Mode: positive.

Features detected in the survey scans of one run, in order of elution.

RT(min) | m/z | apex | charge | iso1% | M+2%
16.73 | 562.526 | 2.0e1 | - | - | -
16.73 | 508.491 | 2.0e1 | - | - | -
16.73 | 615.562 | 1.9e1 | - | - | -
16.73 | 136.021 | 1.3e1 | - | - | -
16.73 | 105.949 | 1.1e1 | - | - | -
16.73 | 556.572 | 1.0e1 | - | - | -
16.73 | 338.353 | 3.8e1 | - | - | -
16.73 | 565.543 | 1.8e1 | - | - | -
16.74 | 624.652 | 3.0e1 | - | - | -
16.74 | 702.682 | 2.2e1 | - | - | -
16.74 | 589.545 | 2.2e1 | - | - | -
16.74 | 641.582 | 1.9e1 | - | - | -
16.74 | 548.506 | 1.8e1 | - | - | -
16.74 | 521.476 | 1.2e1 | - | - | -
16.75 | 550.542 | 3.4e1 | - | - | -
16.75 | 618.586 | 3.4e1 | - | - | -
16.75 | 657.616 | 1.9e1 | - | - | -
16.75 | 671.607 | 1.4e1 | - | - | -
16.75 | 555.568 | 1.4e1 | - | - | -
16.75 | 803.561 | 1.3e1 | - | - | -
16.75 | 559.488 | 1.3e1 | - | - | -
16.76 | 638.651 | 2.3e1 | - | - | -
16.76 | 561.516 | 1.7e1 | - | - | -
16.76 | 716.690 | 1.4e1 | - | - | -
16.77 | 570.466 | 1.9e1 | - | - | -
16.77 | 574.522 | 1.8e1 | - | - | -
16.77 | 577.552 | 1.8e1 | - | - | -
16.78 | 608.621 | 3.4e1 | - | - | -
16.78 | 595.611 | 2.6e1 | - | - | -
16.78 | 631.593 | 2.2e1 | - | - | -
16.78 | 575.535 | 1.8e1 | - | - | -
16.78 | 540.557 | 1.7e1 | - | - | -
16.78 | 593.467 | 1.4e1 | - | - | -
16.79 | 538.179 | 2.8e1 | - | - | -
16.79 | 651.660 | 1.7e1 | - | - | -
16.79 | 568.584 | 3.2e1 | - | - | -
16.79 | 660.629 | 2.5e1 | - | - | -
16.79 | 602.572 | 2.2e1 | - | - | -
16.79 | 399.317 | 1.4e1 | - | - | -
16.79 | 140.997 | 5.1e0 | - | - | -
16.80 | 582.594 | 3.2e1 | - | - | -
16.80 | 678.672 | 2.6e1 | - | - | -
16.81 | 596.614 | 2.7e1 | - | - | -
16.81 | 721.644 | 1.5e1 | - | - | -
16.81 | 331.220 | 1.0e1 | - | - | -
16.81 | 105.956 | 1.0e1 | - | - | -
16.82 | 637.638 | 2.5e1 | - | - | -
16.82 | 649.642 | 2.0e1 | - | - | -
16.82 | 535.498 | 1.4e1 | - | - | -
16.82 | 526.440 | 1.4e1 | - | - | -
16.83 | 392.301 | 2.8e1 | - | - | -
16.83 | 595.594 | 2.1e1 | - | - | -
16.83 | 732.736 | 1.2e1 | - | - | -
16.83 | 611.646 | 1.0e1 | - | - | -
16.83 | 825.683 | 5.1e0 | - | - | -
16.84 | 568.573 | 3.3e1 | 1 | 39 | -
16.84 | 638.668 | 3.0e1 | - | - | -
16.84 | 690.681 | 2.6e1 | - | - | -
16.84 | 103.959 | 1.9e1 | - | - | -
16.84 | 553.547 | 1.9e1 | - | - | -
16.84 | 517.427 | 1.2e1 | - | - | -
16.85 | 621.607 | 3.2e1 | - | - | -
16.85 | 647.619 | 2.6e1 | - | - | -
16.85 | 536.528 | 2.3e1 | - | - | -
16.85 | 112.116 | 1.1e1 | - | - | -
16.86 | 618.607 | 3.0e1 | - | - | -
16.86 | 576.550 | 2.7e1 | - | - | -
16.86 | 661.653 | 2.5e1 | - | - | -
16.86 | 550.537 | 2.2e1 | - | - | -
16.86 | 662.666 | 2.0e1 | - | - | -
16.87 | 632.604 | 3.0e1 | - | - | -
16.88 | 617.576 | 2.7e1 | - | - | -
16.88 | 623.609 | 2.6e1 | - | - | -
16.88 | 540.549 | 2.2e1 | - | - | -
16.88 | 496.491 | 1.6e1 | - | - | -
16.89 | 580.568 | 3.2e1 | - | - | -
16.89 | 182.197 | 2.6e1 | - | - | -
16.89 | 593.592 | 2.4e1 | - | - | -
16.89 | 538.539 | 2.3e1 | - | - | -
16.89 | 682.644 | 2.0e1 | - | - | -
16.90 | 590.562 | 3.7e1 | - | - | -
16.90 | 646.632 | 3.1e1 | - | - | -
16.90 | 688.673 | 2.3e1 | - | - | -
16.90 | 536.185 | 1.5e1 | - | - | -
16.90 | 564.543 | 3.2e1 | - | - | -
16.90 | 549.516 | 2.2e1 | - | - | -
16.90 | 680.710 | 2.1e1 | - | - | -
16.90 | 139.985 | 7.3e0 | - | - | -
16.90 | 459.357 | 6.1e0 | - | - | -
16.91 | 552.553 | 3.5e1 | - | - | -
16.91 | 633.606 | 2.8e1 | - | - | -
16.91 | 111.023 | 2.3e1 | - | - | -
16.91 | 631.596 | 2.2e1 | - | - | -
16.91 | 672.629 | 2.1e1 | - | - | -
16.91 | 359.230 | 1.0e1 | - | - | -
16.92 | 650.661 | 3.1e1 | - | - | -
16.92 | 273.174 | 2.9e1 | - | - | -
16.92 | 217.108 | 2.7e1 | - | - | -
16.92 | 601.545 | 2.6e1 | - | - | -
16.92 | 659.615 | 2.3e1 | - | - | -
16.92 | 399.314 | 1.7e1 | - | - | -
16.93 | 620.599 | 3.5e1 | - | - | -
16.93 | 634.624 | 3.4e1 | - | - | -
16.93 | 567.577 | 2.3e1 | - | - | -
16.93 | 443.348 | 2.1e1 | - | - | -
16.93 | 217.113 | 1.4e1 | - | - | -
16.93 | 629.561 | 1.3e1 | - | - | -
16.93 | 158.967 | 1.2e1 | - | - | -
16.93 | 157.085 | 1.1e1 | - | - | -
16.93 | 511.504 | 1.0e1 | - | - | -
16.93 | 505.438 | 1.0e1 | - | - | -
16.94 | 666.677 | 3.0e1 | - | - | -
16.94 | 524.521 | 2.3e1 | - | - | -
16.94 | 655.612 | 2.1e1 | - | - | -
16.94 | 657.607 | 2.0e1 | - | - | -
16.94 | 584.595 | 1.5e1 | - | - | -
16.94 | 331.207 | 1.2e1 | - | - | -
16.94 | 744.704 | 1.0e1 | - | - | -
16.94 | 105.957 | 9.1e0 | - | - | -
16.95 | 582.597 | 3.8e1 | - | - | -
16.95 | 552.562 | 2.7e1 | - | - | -
16.95 | 581.588 | 2.5e1 | - | - | -
16.95 | 538.529 | 2.4e1 | - | - | -
16.95 | 586.538 | 2.0e1 | - | - | -
16.95 | 686.668 | 1.6e1 | - | - | -
16.96 | 541.547 | 1.0e1 | - | - | -
16.96 | 279.176 | 9.0e0 | - | - | -
16.98 | 540.534 | 1.7e1 | - | - | -
16.99 | 360.331 | 3.6e1 | - | - | -
16.99 | 284.185 | 3.3e1 | - | - | -
16.99 | 562.544 | 2.4e1 | - | - | -
16.99 | 697.672 | 2.2e1 | - | - | -
16.99 | 651.669 | 1.6e1 | - | - | -
17.00 | 624.653 | 2.6e1 | - | - | -
17.00 | 613.555 | 2.0e1 | - | - | -
17.00 | 523.500 | 1.5e1 | - | - | -
17.00 | 112.089 | 1.1e1 | - | - | -
17.02 | 622.618 | 3.8e1 | - | - | -
17.02 | 634.639 | 3.1e1 | - | - | -
17.02 | 663.661 | 2.3e1 | - | - | -
17.03 | 618.601 | 3.6e1 | - | - | -
17.03 | 661.651 | 2.4e1 | - | - | -
17.03 | 647.636 | 2.2e1 | - | - | -
17.03 | 684.638 | 1.7e1 | - | - | -
17.03 | 555.558 | 1.1e1 | - | - | -
17.03 | 473.395 | 5.1e0 | - | - | -
17.04 | 627.549 | 1.4e1 | - | - | -
17.04 | 331.215 | 1.2e1 | - | - | -
17.04 | 157.087 | 1.0e1 | - | - | -
17.04 | 583.496 | 8.2e0 | - | - | -
17.05 | 632.608 | 3.7e1 | - | - | -
17.05 | 273.173 | 3.2e1 | - | - | -
17.05 | 538.532 | 3.1e1 | - | - | -
17.05 | 589.554 | 2.8e1 | - | - | -
17.05 | 571.472 | 1.2e1 | - | - | -
17.06 | 604.582 | 3.7e1 | - | - | -
17.06 | 649.646 | 3.5e1 | - | - | -
17.06 | 634.617 | 3.3e1 | - | - | -
17.06 | 702.682 | 3.1e1 | - | - | -
17.06 | 561.512 | 2.1e1 | - | - | -
17.06 | 102.095 | 1.7e1 | - | - | -
17.06 | 511.489 | 1.2e1 | - | - | -
17.06 | 229.138 | 1.1e1 | - | - | -
17.06 | 758.676 | 7.5e0 | - | - | -
17.06 | 158.968 | 2.5e1 | - | - | -
17.06 | 691.686 | 1.9e1 | - | - | -
17.06 | 112.021 | 7.1e0 | - | - | -
17.07 | 588.551 | 3.2e1 | - | - | -
17.07 | 692.682 | 3.0e1 | - | - | -
17.07 | 601.549 | 2.4e1 | - | - | -
17.07 | 640.584 | 2.2e1 | - | - | -
17.07 | 698.665 | 2.0e1 | - | - | -
17.07 | 105.950 | 7.3e0 | - | - | -
17.08 | 621.603 | 3.5e1 | - | - | -
17.08 | 637.639 | 3.1e1 | - | - | -
17.08 | 498.498 | 3.0e1 | - | - | -
17.08 | 605.588 | 2.9e1 | - | - | -
17.08 | 562.538 | 2.7e1 | - | - | -
17.08 | 573.513 | 2.2e1 | - | - | -
17.08 | 734.731 | 2.1e1 | - | - | -
17.08 | 537.513 | 2.1e1 | - | - | -
17.08 | 547.494 | 2.1e1 | - | - | -
17.08 | 105.956 | 1.8e1 | - | - | -
17.08 | 494.470 | 1.3e1 | - | - | -
17.08 | 170.101 | 1.2e1 | - | - | -
17.08 | 740.680 | 9.1e0 | - | - | -
17.09 | 552.547 | 3.5e1 | - | - | -
17.09 | 591.563 | 2.9e1 | - | - | -
17.09 | 534.513 | 2.8e1 | - | - | -
17.09 | 603.568 | 2.5e1 | - | - | -
17.09 | 551.535 | 2.3e1 | - | - | -
17.09 | 547.504 | 1.7e1 | - | - | -
17.09 | 559.489 | 1.5e1 | - | - | -
17.09 | 742.729 | 1.3e1 | - | - | -
17.10 | 646.629 | 3.9e1 | - | - | -
17.10 | 747.543 | 3.7e1 | - | - | -
17.10 | 630.603 | 3.2e1 | - | - | -
17.10 | 443.334 | 2.9e1 | - | - | -
17.10 | 103.958 | 2.5e1 | - | - | -
17.10 | 645.612 | 2.5e1 | - | - | -
17.10 | 512.513 | 2.1e1 | - | - | -
17.10 | 517.451 | 1.3e1 | - | - | -
17.10 | 112.088 | 1.1e1 | - | - | -
17.11 | 686.641 | 3.8e1 | - | - | -
17.11 | 619.592 | 3.5e1 | - | - | -
17.11 | 631.599 | 3.4e1 | - | - | -
17.11 | 683.633 | 3.2e1 | - | - | -
17.11 | 549.519 | 2.2e1 | - | - | -
17.12 | 574.534 | 3.0e1 | - | - | -
17.12 | 524.519 | 2.8e1 | - | - | -
17.12 | 657.612 | 2.0e1 | - | - | -
17.12 | 112.115 | 9.5e0 | - | - | -
17.12 | 607.593 | 3.4e1 | - | - | -
17.12 | 743.504 | 3.2e1 | - | - | -
17.12 | 671.628 | 2.7e1 | - | - | -
17.12 | 573.524 | 2.4e1 | - | - | -
17.12 | 680.486 | 1.5e1 | - | - | -
17.12 | 741.685 | 1.0e1 | - | - | -
17.12 | 457.339 | 8.4e0 | - | - | -
17.13 | 605.574 | 3.7e1 | - | - | -
17.13 | 602.560 | 3.4e1 | - | - | -
17.13 | 617.573 | 2.8e1 | - | - | -
17.13 | 393.308 | 2.2e1 | - | - | -
17.13 | 686.214 | 1.6e1 | - | - | -
17.13 | 528.550 | 1.5e1 | - | - | -
17.13 | 149.027 | 1.3e1 | - | - | -
17.14 | 616.569 | 3.7e1 | - | - | -
17.14 | 399.304 | 2.6e1 | - | - | -
17.14 | 531.384 | 2.1e1 | - | - | -
17.14 | 766.565 | 2.1e1 | - | - | -
17.14 | 744.535 | 1.2e1 | - | - | -
17.15 | 621.612 | 3.8e1 | - | - | -
17.15 | 666.667 | 3.5e1 | - | - | -
17.15 | 579.557 | 3.3e1 | - | - | -
17.15 | 614.569 | 2.5e1 | - | - | -
17.15 | 124.091 | 1.2e1 | - | - | -
17.16 | 600.549 | 3.3e1 | - | - | -
17.16 | 656.607 | 3.1e1 | - | - | -
17.16 | 661.631 | 2.6e1 | - | - | -
17.16 | 684.209 | 2.5e1 | - | - | -
17.16 | 612.668 | 1.4e1 | - | - | -
17.16 | 136.023 | 1.0e1 | - | - | -
17.17 | 576.546 | 3.5e1 | - | - | -
17.17 | 572.521 | 2.9e1 | - | - | -
17.17 | 601.555 | 2.6e1 | - | - | -
17.17 | 539.531 | 2.0e1 | - | - | -
17.17 | 112.092 | 1.6e1 | - | - | -
17.17 | 630.586 | 3.4e1 | - | - | -
17.17 | 589.543 | 3.2e1 | - | - | -
17.17 | 597.614 | 2.5e1 | - | - | -
17.17 | 714.704 | 1.8e1 | - | - | -
17.18 | 706.725 | 2.7e1 | - | - | -
17.18 | 712.683 | 2.2e1 | - | - | -
17.18 | 698.223 | 1.9e1 | - | - | -
17.19 | 595.602 | 3.9e1 | - | - | -
17.19 | 635.639 | 3.8e1 | - | - | -
17.19 | 391.299 | 2.6e1 | - | - | -
17.19 | 355.280 | 1.9e1 | - | - | -
17.19 | 129.993 | 1.9e1 | - | - | -
17.19 | 111.021 | 1.7e1 | - | - | -
17.20 | 536.519 | 3.3e1 | - | - | -
17.20 | 708.712 | 2.9e1 | - | - | -
17.20 | 702.690 | 2.3e1 | - | - | -
17.20 | 546.505 | 2.1e1 | - | - | -
17.20 | 523.491 | 2.0e1 | - | - | -
17.20 | 516.448 | 7.6e0 | - | - | -
17.21 | 538.538 | 3.7e1 | - | - | -
17.21 | 480.445 | 1.5e1 | - | - | -
17.21 | 518.476 | 1.1e1 | - | - | -
17.22 | 667.614 | 1.7e1 | - | - | -
17.23 | 443.344 | 3.8e1 | - | - | -
17.23 | 582.603 | 3.6e1 | - | - | -
17.23 | 621.623 | 3.3e1 | - | - | -
17.23 | 549.519 | 2.8e1 | - | - | -
17.23 | 684.632 | 2.7e1 | - | - | -
17.23 | 520.486 | 2.1e1 | - | - | -
17.23 | 535.499 | 2.1e1 | - | - | -
17.23 | 531.458 | 1.6e1 | - | - | -
17.23 | 149.935 | 1.4e1 | - | - | -
17.23 | 182.195 | 3.6e1 | - | - | -
17.23 | 487.364 | 3.3e1 | - | - | -
17.23 | 682.651 | 3.1e1 | - | - | -
17.23 | 615.566 | 3.1e1 | - | - | -
17.23 | 561.525 | 2.7e1 | - | - | -
17.23 | 525.511 | 2.0e1 | - | - | -
17.23 | 406.335 | 1.7e1 | - | - | -
17.23 | 735.713 | 1.5e1 | - | - | -
17.23 | 542.556 | 1.3e1 | - | - | -
17.23 | 621.458 | 1.3e1 | - | - | -
17.24 | 591.563 | 3.8e1 | - | - | -
17.24 | 548.523 | 3.3e1 | - | - | -
17.24 | 629.578 | 3.3e1 | - | - | -
17.24 | 643.583 | 2.9e1 | - | - | -
17.24 | 663.659 | 2.6e1 | - | - | -
17.24 | 704.709 | 2.6e1 | - | - | -
17.24 | 557.475 | 1.2e1 | - | - | -
17.24 | 112.114 | 1.0e1 | - | - | -
17.25 | 494.477 | 2.0e1 | - | - | -
17.26 | 617.584 | 3.7e1 | - | - | -
17.26 | 603.558 | 3.6e1 | - | - | -
17.26 | 649.645 | 3.2e1 | - | - | -
17.26 | 612.640 | 2.4e1 | - | - | -
17.26 | 522.496 | 2.4e1 | - | - | -
17.26 | 697.630 | 1.9e1 | - | - | -
17.26 | 544.504 | 1.3e1 | - | - | -
17.26 | 173.086 | 1.1e1 | - | - | -
17.27 | 674.654 | 3.8e1 | - | - | -
17.27 | 158.965 | 2.2e1 | - | - | -
17.27 | 714.667 | 2.1e1 | - | - | -
17.28 | 129.989 | 1.8e1 | - | - | -
17.28 | 740.705 | 1.7e1 | - | - | -
17.28 | 521.494 | 1.4e1 | - | - | -
17.28 | 579.573 | 3.4e1 | - | - | -
17.28 | 577.549 | 3.2e1 | - | - | -
17.28 | 508.499 | 1.7e1 | - | - | -
17.28 | 136.028 | 1.0e1 | - | - | -
17.29 | 630.593 | 3.5e1 | - | - | -
17.29 | 524.522 | 3.1e1 | - | - | -
17.29 | 563.529 | 2.5e1 | - | - | -
17.29 | 583.609 | 1.9e1 | - | - | -
17.29 | 474.401 | 7.1e0 | - | - | -
17.30 | 443.336 | 3.7e1 | 1 | 43 | -
17.30 | 669.605 | 1.8e1 | - | - | -
17.30 | 506.468 | 1.6e1 | - | - | -
17.31 | 647.626 | 3.6e1 | - | - | -
17.31 | 678.684 | 3.5e1 | - | - | -
17.31 | 226.959 | 3.0e1 | - | - | -
17.31 | 519.471 | 1.4e1 | - | - | -
17.31 | 111.018 | 7.1e0 | - | - | -
17.32 | 576.545 | 3.9e1 | - | - | -
17.32 | 526.547 | 2.7e1 | - | - | -
17.32 | 124.089 | 1.0e1 | - | - | -
17.32 | 197.985 | 8.4e0 | - | - | -
17.33 | 638.640 | 3.6e1 | - | - | -
17.33 | 673.647 | 2.6e1 | - | - | -
17.33 | 556.566 | 1.8e1 | - | - | -
17.33 | 735.726 | 1.5e1 | - | - | -
17.33 | 105.960 | 1.1e1 | - | - | -
17.33 | 777.749 | 5.1e0 | - | - | -
17.34 | 603.572 | 3.8e1 | - | - | -
17.34 | 581.577 | 3.6e1 | - | - | -
17.34 | 567.563 | 2.9e1 | - | - | -
17.34 | 551.534 | 2.6e1 | - | - | -
17.34 | 589.552 | 2.5e1 | - | - | -
17.34 | 547.493 | 2.5e1 | - | - | -
17.34 | 641.577 | 2.4e1 | - | - | -
17.34 | 493.441 | 1.2e1 | - | - | -
17.34 | 257.142 | 9.6e0 | - | - | -
17.34 | 394.351 | 8.4e0 | - | - | -
17.34 | 540.557 | 3.5e1 | - | - | -
17.34 | 628.583 | 2.5e1 | - | - | -
17.34 | 625.662 | 2.0e1 | - | - | -
17.34 | 497.489 | 8.1e0 | - | - | -
17.34 | 183.195 | 8.1e0 | - | - | -
17.35 | 554.561 | 3.6e1 | - | - | -
17.35 | 630.603 | 3.4e1 | - | - | -
17.35 | 265.972 | 2.8e1 | - | - | -
17.35 | 595.466 | 9.1e0 | - | - | -
17.36 | 642.597 | 3.0e1 | - | - | -
17.36 | 355.282 | 2.4e1 | - | - | -
17.36 | 710.694 | 2.4e1 | - | - | -
17.36 | 729.689 | 1.4e1 | - | - | -
17.36 | 365.887 | 1.0e1 | - | - | -
17.37 | 632.599 | 3.4e1 | - | - | -
17.37 | 649.639 | 2.6e1 | - | - | -
17.38 | 595.600 | 3.5e1 | - | - | -
17.38 | 704.688 | 3.4e1 | - | - | -
17.38 | 690.694 | 2.8e1 | - | - | -
17.38 | 701.673 | 1.7e1 | - | - | -
17.38 | 759.718 | 1.4e1 | - | - | -
17.39 | 631.596 | 3.3e1 | - | - | -
17.39 | 665.675 | 2.8e1 | - | - | -
17.39 | 406.333 | 1.4e1 | - | - | -
17.39 | 565.547 | 3.9e1 | - | - | -
17.39 | 647.616 | 3.8e1 | - | - | -
17.39 | 692.688 | 3.6e1 | - | - | -
17.39 | 265.967 | 2.6e1 | - | - | -
17.39 | 586.538 | 2.4e1 | - | - | -
17.39 | 111.022 | 8.1e0 | - | - | -
17.40 | 742.716 | 1.7e1 | - | - | -
17.40 | 612.650 | 1.6e1 | - | - | -
17.41 | 633.598 | 3.7e1 | - | - | -
17.41 | 507.466 | 1.4e1 | - | - | -
17.42 | 686.643 | 2.8e1 | - | - | -
17.42 | 158.968 | 2.5e1 | - | - | -
17.42 | 537.512 | 2.2e1 | - | - | -
17.42 | 750.761 | 2.0e1 | - | - | -
17.42 | 764.519 | 1.0e1 | - | - | -
17.43 | 591.565 | 3.4e1 | - | - | -
17.43 | 643.586 | 3.4e1 | - | - | -
17.43 | 645.610 | 2.9e1 | - | - | -
17.43 | 524.517 | 2.9e1 | - | - | -
17.43 | 706.681 | 2.7e1 | - | - | -
17.43 | 520.478 | 2.0e1 | - | - | -
17.43 | 479.436 | 1.7e1 | - | - | -
17.43 | 493.467 | 9.1e0 | - | - | -
17.44 | 674.656 | 3.6e1 | - | - | -
17.44 | 623.622 | 3.2e1 | - | - | -
17.44 | 579.564 | 3.0e1 | - | - | -
17.44 | 631.600 | 2.9e1 | - | - | -
